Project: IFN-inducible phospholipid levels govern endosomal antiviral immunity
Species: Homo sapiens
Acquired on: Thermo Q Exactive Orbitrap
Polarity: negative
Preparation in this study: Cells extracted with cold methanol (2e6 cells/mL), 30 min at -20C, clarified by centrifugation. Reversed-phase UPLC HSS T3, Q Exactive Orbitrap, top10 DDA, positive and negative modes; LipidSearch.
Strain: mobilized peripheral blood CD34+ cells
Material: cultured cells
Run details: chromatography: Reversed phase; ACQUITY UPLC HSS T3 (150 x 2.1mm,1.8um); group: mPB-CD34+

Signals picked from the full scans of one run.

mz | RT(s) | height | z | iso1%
527.3280 | 456 | 1.7e4 | - | -
237.1502 | 456 | 5.3e3 | - | -
353.2017 | 456 | 4.8e3 | - | -
337.2068 | 456 | 4.4e3 | - | -
168.1026 | 456 | 4.1e3 | - | -
369.3023 | 457 | 1.9e4 | 1 | 22
571.3542 | 457 | 9.2e3 | - | -
172.1057 | 457 | 8.2e3 | - | -
599.3823 | 457 | 7.6e3 | - | -
233.8678 | 457 | 5.4e3 | - | -
285.2082 | 457 | 5.2e3 | - | -
433.3368 | 457 | 4.6e3 | - | -
277.2183 | 458 | 4.0e4 | 1 | 15
457.3192 | 458 | 1.3e4 | 1 | 39
255.2473 | 458 | 7.0e3 | - | -
186.1580 | 458 | 5.7e3 | - | -
270.9759 | 458 | 5.3e3 | - | -
201.9409 | 458 | 4.5e3 | - | -
214.8517 | 458 | 4.2e3 | - | -
448.1392 | 458 | 4.0e3 | - | -
223.0827 | 458 | 4.0e3 | - | -
211.9295 | 458 | 3.8e3 | - | -
580.3644 | 458 | 2.0e4 | - | -
566.3486 | 458 | 1.9e4 | - | -
622.3386 | 458 | 1.4e4 | 1 | 37
697.3598 | 458 | 1.1e4 | - | -
480.3111 | 458 | 1.0e4 | - | -
814.5609 | 458 | 4.8e3 | - | -
325.2761 | 458 | 4.6e3 | - | -
266.1523 | 458 | 4.5e3 | - | -
299.1604 | 458 | 4.1e3 | - | -
365.2380 | 459 | 2.4e4 | - | -
153.0916 | 459 | 4.2e3 | - | -
327.1282 | 460 | 1.3e4 | - | -
318.1596 | 460 | 7.0e3 | - | -
636.3909 | 460 | 6.4e3 | - | -
256.8471 | 460 | 4.9e3 | - | -
193.0870 | 460 | 4.8e3 | - | -
158.0899 | 460 | 4.8e3 | - | -
211.0634 | 460 | 4.0e3 | - | -
255.2474 | 460 | 7.0e3 | - | -
216.8806 | 460 | 5.9e3 | - | -
701.5364 | 460 | 5.5e3 | - | -
167.0710 | 460 | 5.1e3 | - | -
257.2131 | 460 | 5.0e3 | - | -
274.8638 | 460 | 3.7e3 | - | -
831.5989 | 461 | 5.9e3 | - | -
209.0045 | 461 | 5.1e3 | - | -
270.1104 | 461 | 3.8e3 | - | -
289.9466 | 462 | 7.4e3 | - | -
211.9196 | 462 | 7.3e3 | - | -
1281.0015 | 462 | 4.2e3 | - | -
369.1287 | 462 | 3.9e3 | - | -
450.3607 | 462 | 7.3e3 | - | -
301.1674 | 462 | 6.8e3 | - | -
229.1450 | 462 | 5.1e3 | - | -
158.9777 | 462 | 4.6e3 | - | -
475.1758 | 462 | 4.6e3 | - | -
180.8557 | 462 | 4.0e3 | - | -
296.2607 | 462 | 3.8e3 | - | -
577.1677 | 463 | 6.4e3 | - | -
422.3293 | 463 | 6.0e3 | - | -
241.1200 | 463 | 4.1e3 | - | -
723.5006 | 463 | 4.0e3 | - | -
474.3396 | 464 | 2.1e4 | 1 | 41
436.3449 | 464 | 8.7e3 | - | -
394.1044 | 464 | 5.6e3 | - | -
1165.9910 | 464 | 5.5e3 | - | -
325.1676 | 464 | 5.1e3 | - | -
209.1549 | 464 | 4.3e3 | - | -
295.1386 | 465 | 6.2e3 | - | -
779.6048 | 465 | 5.3e3 | - | -
437.1093 | 465 | 5.0e3 | - | -
214.1532 | 465 | 4.5e3 | - | -
416.0236 | 465 | 3.9e3 | - | -
238.9489 | 465 | 3.8e3 | - | -
327.2342 | 465 | 2.2e4 | 1 | 23
594.3440 | 465 | 9.7e3 | - | -
652.3859 | 465 | 5.8e3 | - | -
270.9759 | 465 | 4.5e3 | - | -
638.3703 | 466 | 8.1e3 | - | -
183.1137 | 466 | 6.1e3 | - | -
255.2226 | 466 | 5.3e3 | - | -
150.0667 | 466 | 2.2e4 | - | -
327.2918 | 466 | 1.5e4 | - | -
181.0981 | 466 | 6.5e3 | - | -
172.1421 | 466 | 4.9e3 | - | -
758.5009 | 466 | 4.6e3 | - | -
186.1216 | 466 | 3.9e3 | - | -
432.1963 | 467 | 5.2e3 | - | -
162.9308 | 467 | 4.8e3 | - | -
253.1454 | 467 | 4.6e3 | - | -
775.5360 | 467 | 4.5e3 | - | -
452.9557 | 468 | 4.7e3 | - | -
159.0660 | 468 | 4.3e3 | - | -
384.9679 | 468 | 4.3e3 | - | -
262.9772 | 468 | 4.2e3 | - | -
452.2801 | 468 | 2.7e4 | 1 | 29
735.1365 | 468 | 1.2e4 | - | -
638.1485 | 468 | 9.9e3 | - | -
